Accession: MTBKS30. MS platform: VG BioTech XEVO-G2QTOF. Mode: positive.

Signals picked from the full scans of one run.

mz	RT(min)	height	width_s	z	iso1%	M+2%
147.952	12.78	4.0e2	1	-	-	-
321.125	12.78	4.0e2	1	-	-	-
323.074	12.78	4.0e2	1	-	-	-
383.927	12.78	3.8e2	1	-	-	-
291.081	12.78	1.0e3	1	-	-	-
125.972	12.78	8.9e2	1	-	-	-
441.110	12.78	7.8e2	1	-	-	-
257.940	12.78	7.5e2	0	-	-	-
249.126	12.78	7.0e2	1	-	-	-
138.054	12.78	6.4e2	1	-	-	-
116.070	12.78	5.7e2	1	-	-	-
409.183	12.78	4.8e2	1	-	-	-
132.138	12.78	4.6e2	1	-	-	-
85.078	12.78	4.5e2	1	-	-	-
335.109	12.78	4.3e2	1	-	-	-
294.187	12.78	3.6e2	1	-	-	-
268.947	12.78	5.6e2	1	-	-	-
353.084	12.78	5.2e2	1	-	-	-
145.049	12.78	4.8e2	1	-	-	-
427.153	12.78	3.9e2	1	-	-	-
449.106	12.78	1.1e3	1	-	-	-
399.045	12.78	5.6e2	1	-	-	-
447.036	12.78	4.5e2	1	-	-	-
449.111	12.78	8.8e2	1	-	-	-
127.039	12.78	6.7e2	1	-	-	-
160.026	12.78	5.8e2	1	-	-	-
392.034	12.78	5.3e2	1	-	-	-
85.028	12.78	5.0e2	1	-	-	-
382.930	12.78	5.0e2	1	-	-	-
236.987	12.78	4.9e2	1	-	-	-
221.536	12.78	4.4e2	1	-	-	-
304.891	12.78	4.2e2	0	-	-	-
147.076	12.78	4.0e2	1	-	-	-
355.101	12.78	3.9e2	2	-	-	-
345.921	12.78	3.9e2	1	-	-	-
343.922	12.79	7.0e2	1	-	-	-
137.963	12.79	6.9e2	2	-	-	-
447.043	12.79	6.7e2	1	1	38	-
183.962	12.79	4.8e2	2	-	-	-
295.890	12.79	4.5e2	1	-	-	-
225.197	12.79	4.4e2	1	-	-	-
203.563	12.79	9.8e2	1	-	-	-
220.537	12.79	8.4e2	1	-	-	-
200.025	12.79	6.5e2	1	-	-	-
179.993	12.79	4.5e2	1	-	-	-
275.995	12.79	3.5e2	1	-	-	-
313.906	12.79	1.1e3	2	-	-	-
148.060	12.79	1.1e3	2	-	-	-
130.050	12.79	1.1e3	2	-	-	-
141.958	12.79	9.5e2	2	-	-	-
278.020	12.79	6.3e2	0	-	-	-
295.885	12.79	4.0e2	1	-	-	-
89.506	12.79	6.5e2	1	-	-	-
315.927	12.79	4.1e2	1	-	-	-
108.022	12.79	3.5e2	1	-	-	-
153.958	12.80	6.7e2	2	-	-	-
648.215	12.80	6.4e2	2	-	-	-
99.968	12.80	5.4e2	2	-	-	-
138.979	12.80	4.1e2	2	-	-	-
165.984	12.80	3.5e2	1	-	-	-
293.886	12.80	1.1e3	1	-	-	-
154.965	12.80	7.4e2	3	-	-	-
91.006	12.80	5.9e2	2	-	-	-
113.101	12.80	5.2e2	1	-	-	-
332.912	12.80	4.3e2	1	-	-	-
143.982	12.80	9.0e2	1	-	-	-
99.512	12.80	8.3e2	2	-	-	-
190.979	12.80	7.0e2	1	-	-	-
180.007	12.80	5.3e2	2	-	-	-
73.532	12.80	5.3e2	1	-	-	-
302.893	12.80	4.9e2	1	-	-	-
167.012	12.80	9.7e2	2	-	-	-
114.016	12.80	9.4e2	2	-	-	-
132.531	12.80	8.6e2	2	-	-	-
109.521	12.80	8.1e2	2	-	-	-
92.005	12.80	5.6e2	2	-	-	-
92.502	12.80	5.0e2	2	-	-	-
176.953	12.80	8.4e2	2	-	-	-
231.977	12.80	4.9e2	1	-	-	-
113.517	12.80	3.9e2	1	-	-	-
174.956	12.80	9.3e2	2	-	-	-
100.509	12.80	4.2e2	1	-	-	-
203.973	12.81	6.3e2	1	-	-	-
102.033	12.81	6.6e2	1	-	-	-
125.986	12.81	5.9e2	2	-	-	-
183.966	12.81	4.7e2	1	-	-	-
284.910	12.81	5.5e2	1	-	-	-
125.972	12.81	3.6e2	1	-	-	-
81.520	12.81	3.6e2	1	-	-	-
144.985	12.81	4.5e2	1	-	-	-
203.969	12.81	4.4e2	1	-	-	-
125.968	12.81	4.2e2	2	-	-	-
117.960	12.81	5.0e2	1	-	-	-
140.965	12.82	3.8e2	0	-	-	-
130.048	12.82	5.2e2	1	-	-	-
284.916	12.83	3.9e2	1	-	-	-
168.000	12.83	3.7e2	2	-	-	-
256.915	12.83	6.6e2	3	1	22	-
224.988	12.84	4.4e2	2	-	-	-
169.977	12.84	5.4e2	2	-	-	-
91.503	12.85	7.7e2	3	-	-	-
154.962	12.86	3.8e2	1	-	-	-
154.967	12.87	5.7e2	3	-	-	-
141.985	12.87	9.2e2	1	-	-	-
282.913	12.87	3.7e2	1	-	-	-
224.989	12.87	4.5e2	2	-	-	-
158.002	12.88	4.7e2	1	-	-	-
149.988	12.88	7.8e2	3	-	-	-
140.952	12.88	3.8e2	3	-	-	-
167.998	12.88	1.1e3	4	-	-	-
282.906	12.88	3.8e2	1	-	-	-
174.955	12.89	1.1e3	1	-	-	-
128.949	12.89	4.9e2	1	-	-	-
176.953	12.90	5.0e2	1	-	-	-
284.913	12.91	5.5e2	1	-	-	-
144.982	12.91	4.4e2	2	-	-	-
178.989	12.91	3.6e2	2	-	-	-
284.909	12.92	7.4e2	1	-	-	-
249.914	12.92	5.5e2	3	-	-	-
256.916	12.92	1.1e3	3	-	-	-
258.888	12.92	4.8e2	3	-	-	-
144.985	12.92	4.2e2	1	-	-	-
354.841	12.92	6.0e2	2	1	30	-
253.912	12.93	4.9e2	1	-	-	-
158.000	12.93	3.6e2	1	-	-	-
165.983	12.93	9.1e2	7	-	-	-
341.810	12.93	4.6e2	1	-	-	-
253.908	12.93	4.8e2	2	-	-	-
144.981	12.94	4.8e2	2	-	-	-
213.886	12.94	3.8e2	2	-	-	-
169.976	12.94	8.9e2	3	-	-	-
90.506	12.94	5.1e2	2	-	-	-
171.993	12.95	4.9e2	1	1	17	-
256.912	12.95	4.2e2	1	-	-	-
169.974	12.96	1.1e3	1	-	-	-
125.963	12.96	3.8e2	3	-	-	-
186.983	12.96	3.7e2	1	-	-	-
242.886	12.96	5.1e2	3	-	-	-
199.988	12.96	4.3e2	3	-	-	-
144.982	12.96	4.7e2	2	-	-	-
169.964	12.97	5.0e2	3	-	-	-
110.521	12.97	8.3e2	6	-	-	-
168.000	12.97	3.9e2	2	-	-	-
109.022	12.98	3.7e2	3	-	-	-
180.991	13.00	3.5e2	3	-	-	-
202.951	13.01	5.8e2	11	-	-	-
183.987	13.01	4.9e2	9	-	-	-
141.983	13.01	3.5e2	4	-	-	-
159.968	13.02	3.7e2	1	-	-	-
111.985	13.02	3.6e2	6	-	-	-
199.989	13.02	6.6e2	1	-	-	-
182.962	13.02	6.7e2	3	1	18	-
223.987	13.03	5.7e2	1	-	-	-
167.997	13.03	3.6e2	1	-	-	-
98.512	13.03	5.0e2	1	-	-	-
139.964	13.03	4.2e2	1	-	-	-
223.990	13.04	3.8e2	1	-	-	-
140.995	13.04	3.5e2	2	-	-	-
199.988	13.05	7.2e2	7	-	-	-
182.962	13.05	6.0e2	7	-	-	-
159.965	13.05	5.1e2	3	-	-	-
172.957	13.05	3.9e2	4	-	-	-
180.989	13.05	4.4e2	1	-	-	-
90.505	13.06	3.7e2	1	-	-	-
156.966	13.06	4.8e2	5	-	-	-
186.981	13.06	4.1e2	2	-	-	-
169.965	13.07	6.2e2	1	-	-	-
154.966	13.07	5.6e2	3	-	-	-
241.886	13.07	5.8e2	1	-	-	-
142.962	13.09	5.0e2	3	-	-	-
241.883	13.09	4.6e2	1	-	-	-
169.969	13.09	8.0e2	1	-	-	-
223.990	13.10	3.6e2	1	-	-	-
202.955	13.10	4.0e2	1	-	-	-
142.960	13.10	4.1e2	0	-	-	-
156.970	13.11	4.0e2	1	-	-	-
169.963	13.11	4.4e2	1	-	-	-
159.967	13.12	4.6e2	2	-	-	-
142.957	13.12	3.9e2	1	-	-	-
159.965	13.12	5.5e2	3	-	-	-
158.003	13.12	3.8e2	2	-	-	-
182.959	13.14	3.9e2	1	-	-	-
159.968	13.15	5.5e2	1	-	-	-
186.982	13.16	3.6e2	1	-	-	-
156.965	13.16	4.4e2	3	-	-	-
202.953	13.17	3.7e2	1	-	-	-
142.960	13.17	3.9e2	4	-	-	-
96.960	13.18	4.7e2	3	-	-	-
241.884	13.18	4.1e2	2	-	-	-
183.990	13.18	3.7e2	1	-	-	-
258.885	13.19	4.0e2	2	-	-	-
156.966	13.19	5.6e2	3	-	-	-
154.966	13.20	6.4e2	3	-	-	-
159.962	13.20	5.6e2	2	-	-	-
183.989	13.20	3.5e2	0	-	-	-
199.987	13.21	6.7e2	2	-	-	-
186.983	13.21	4.1e2	1	-	-	-
180.990	13.22	4.5e2	1	-	-	-
183.986	13.22	4.1e2	1	-	-	-
202.951	13.22	5.1e2	4	-	-	-
159.962	13.22	5.0e2	2	-	-	-
169.964	13.22	3.5e2	2	-	-	-
159.967	13.23	7.0e2	4	-	-	-
139.963	13.24	4.9e2	3	-	-	-
258.889	13.25	3.9e2	1	-	-	-
143.959	13.26	5.6e2	4	-	-	-
97.968	13.26	4.5e2	3	-	-	-
142.961	13.26	5.1e2	2	-	-	-
182.961	13.27	4.4e2	3	-	-	-
142.963	13.28	5.4e2	1	-	-	-
199.988	13.28	4.9e2	1	-	-	-
142.959	13.29	5.1e2	1	-	-	-
143.958	13.30	6.1e2	4	-	-	-
159.965	13.30	6.7e2	1	-	-	-
89.508	13.31	3.8e2	1	-	-	-
142.957	13.31	3.7e2	1	-	-	-
184.986	13.32	6.5e2	2	-	-	-
117.935	13.33	4.3e2	3	-	-	-
159.963	13.33	5.6e2	1	-	-	-
258.885	13.33	4.4e2	2	-	-	-
186.981	13.33	3.5e2	2	-	-	-
182.963	13.34	4.6e2	2	-	-	-
142.961	13.34	5.7e2	4	-	-	-
159.968	13.35	6.2e2	3	-	-	-
139.965	13.35	3.8e2	1	-	-	-
184.987	13.36	6.5e2	2	-	-	-
163.942	13.37	3.8e2	1	-	-	-
97.970	13.37	3.7e2	1	-	-	-
156.965	13.38	4.0e2	3	-	-	-
184.985	13.38	7.3e2	7	-	-	-
97.968	13.38	5.5e2	5	-	-	-
182.962	13.38	3.9e2	2	-	-	-
89.507	13.38	3.6e2	1	-	-	-
163.939	13.40	4.8e2	2	-	-	-
145.929	13.40	4.2e2	2	-	-	-
159.970	13.41	5.5e2	1	1	15	-
154.965	13.42	4.1e2	1	-	-	-
110.021	13.42	3.7e2	1	-	-	-
156.966	13.43	3.9e2	3	1	12	-
139.963	13.43	7.5e2	7	-	-	-
145.930	13.43	4.8e2	1	-	-	-
117.935	13.44	4.2e2	2	-	-	-
258.888	13.44	3.8e2	1	-	-	-
182.963	13.45	3.7e2	2	-	-	-
171.993	13.46	4.2e2	4	-	-	-
142.960	13.46	5.5e2	3	-	-	-
169.978	13.47	3.6e2	1	-	-	-
159.964	13.49	5.4e2	2	-	-	-
184.984	13.50	5.5e2	2	-	-	-
184.987	13.53	6.2e2	2	-	-	-
143.959	13.54	7.2e2	10	-	-	-
143.964	13.54	5.6e2	1	-	-	-
139.964	13.54	6.4e2	4	-	-	-
97.969	13.54	6.2e2	4	-	-	-
182.961	13.55	4.0e2	5	-	-	-
169.978	13.56	4.4e2	0	-	-	-
146.937	13.56	3.7e2	3	-	-	-
184.986	13.57	5.7e2	2	-	-	-
142.959	13.57	4.5e2	1	-	-	-
142.964	13.58	4.3e2	2	-	-	-
136.953	13.59	4.4e2	3	-	-	-
96.962	13.60	3.7e2	0	-	-	-
142.958	13.63	4.0e2	2	-	-	-
145.931	13.64	5.2e2	1	-	-	-
184.985	13.66	5.3e2	2	-	-	-
145.955	13.66	3.8e2	1	-	-	-
159.968	13.66	1.0e3	4	-	-	-
142.961	13.66	5.8e2	4	-	-	-
154.990	13.68	3.6e2	1	-	-	-
159.969	13.69	8.8e2	2	1	12	-
163.943	13.70	4.5e2	1	-	-	-
187.963	13.71	3.7e2	1	-	-	-
145.929	13.72	4.2e2	3	-	-	-
182.962	13.73	4.1e2	2	-	-	-
184.986	13.74	5.6e2	8	-	-	-
136.950	13.74	4.6e2	1	-	-	-
107.951	13.76	4.1e2	4	-	-	-
163.940	13.76	9.1e2	7	-	-	-
159.969	13.76	8.9e2	3	1	12	32
136.952	13.79	6.4e2	4	-	-	-
164.947	13.81	3.5e2	1	-	-	-
143.955	13.83	3.5e2	1	1	16	-
143.960	13.84	6.4e2	3	-	-	-
164.948	13.86	4.1e2	2	-	-	-
145.930	13.86	3.8e2	3	-	-	-
107.950	13.86	3.8e2	1	-	-	-
184.986	13.86	4.3e2	2	-	-	-
107.953	13.87	3.7e2	1	-	-	-
97.968	13.87	3.9e2	3	-	-	-
142.962	13.88	5.5e2	4	-	-	-
164.949	13.89	5.0e2	2	-	-	-
184.985	13.90	3.6e2	2	-	-	-
97.969	13.92	4.2e2	2	-	-	-
159.969	13.92	9.4e2	19	-	-	-
163.940	13.93	7.8e2	8	-	-	-
146.937	13.93	7.1e2	18	-	-	-
163.944	13.95	4.8e2	1	-	-	-
142.961	13.96	6.2e2	3	-	-	-
145.929	13.98	3.6e2	2	-	-	-
145.932	13.98	3.8e2	1	-	-	-
143.956	13.99	3.5e2	1	-	-	-
107.949	13.99	3.5e2	1	-	-	-
142.959	13.99	5.2e2	1	-	-	-
186.956	14.00	9.2e2	8	-	-	-
164.947	14.00	4.6e2	6	-	-	-
146.938	14.00	6.8e2	12	-	-	-
159.974	14.01	3.8e2	1	-	-	-
143.958	14.01	6.6e2	3	-	-	-
128.950	14.04	6.2e2	2	-	-	-
107.949	14.04	3.8e2	2	-	-	-
136.953	14.05	6.6e2	12	-	-	-
107.952	14.06	4.0e2	1	-	-	-
97.967	14.07	4.1e2	1	-	-	-
142.961	14.08	4.8e2	2	-	-	-
145.931	14.10	4.1e2	4	-	-	-
164.949	14.11	3.6e2	2	-	-	-
182.983	14.11	7.5e2	3	-	-	-
136.950	14.11	5.8e2	0	-	-	-
145.928	14.11	4.4e2	3	-	-	-
139.963	14.12	4.3e2	2	-	-	-
142.958	14.12	4.4e2	1	-	-	-
117.931	14.12	3.8e2	1	-	-	-
184.986	14.14	4.7e2	2	1	14	-
143.961	14.15	4.6e2	1	-	-	-
136.953	14.15	4.8e2	3	-	-	-
118.945	14.16	1.0e3	1	-	-	-
136.956	14.21	3.8e2	1	-	-	-
117.937	14.21	4.1e2	1	-	-	-
107.949	14.22	4.7e2	2	-	-	-
159.968	14.23	7.4e2	1	-	-	-
145.930	14.23	4.5e2	3	-	-	-
145.929	14.28	4.3e2	3	-	-	-
113.966	14.28	7.8e2	2	-	-	-
184.985	14.29	4.5e2	1	-	-	-
159.968	14.30	6.1e2	7	-	-	-
113.964	14.31	8.2e2	5	-	-	-
145.927	14.32	4.1e2	1	-	-	-
184.986	14.35	3.5e2	2	-	-	-
163.940	14.37	9.5e2	15	-	-	-
107.951	14.37	5.5e2	2	-	-	-
145.929	14.37	5.2e2	6	-	-	-
136.952	14.37	4.2e2	2	-	-	-
142.962	14.38	3.6e2	1	-	-	-
182.983	14.39	5.0e2	1	-	-	-
182.986	14.40	8.6e2	3	-	-	-
184.985	14.41	4.0e2	1	-	-	-
139.962	14.44	3.6e2	1	-	-	-
145.928	14.45	4.2e2	1	-	-	-
159.968	14.45	6.1e2	4	-	-	-
159.965	14.46	4.9e2	1	-	-	-
142.962	14.49	3.5e2	1	-	-	-
182.988	14.49	4.6e2	1	-	-	-
159.969	14.51	5.2e2	1	-	-	-
145.932	14.51	3.7e2	1	-	-	-
117.936	14.52	3.8e2	1	-	-	-
163.940	14.53	7.4e2	4	-	-	-
184.984	14.53	3.8e2	3	-	-	-
142.960	14.56	3.6e2	2	-	-	-
145.929	14.58	4.8e2	2	-	-	-
159.968	14.58	5.8e2	5	-	-	-
143.962	14.60	4.4e2	0	-	-	-
163.942	14.60	7.6e2	1	-	-	-
117.935	14.60	4.8e2	0	-	-	-
159.971	14.61	4.8e2	2	-	-	-
182.985	14.62	5.9e2	11	-	-	-
159.967	14.64	4.9e2	3	-	-	-
107.950	14.64	5.3e2	1	-	-	-
145.929	14.64	4.0e2	4	-	-	-
118.944	14.65	7.8e2	1	-	-	-
117.935	14.65	5.7e2	1	-	-	-
139.964	14.68	3.5e2	6	-	-	-
182.985	14.70	6.2e2	2	-	-	-
159.963	14.72	3.9e2	1	-	-	-
136.950	14.73	3.6e2	1	-	-	-
145.929	14.73	5.0e2	1	-	-	-
159.968	14.74	6.2e2	3	-	-	-
136.953	14.76	4.0e2	1	-	-	-
145.929	14.76	5.9e2	1	-	-	-
182.986	14.76	7.1e2	3	-	-	-
142.962	14.80	3.6e2	1	-	-	-
136.952	14.80	3.5e2	1	-	-	-
159.963	14.81	4.0e2	1	-	-	-
145.928	14.82	4.5e2	7	-	-	-
159.966	14.83	6.1e2	4	-	-	-
145.930	14.92	3.9e2	4	-	-	-
139.963	14.92	3.6e2	2	-	-	-
159.964	14.93	4.6e2	1	1	18	-
159.966	14.94	5.3e2	1	-	-	-
145.928	14.97	3.8e2	1	-	-	-
128.952	14.99	5.5e2	1	-	-	-
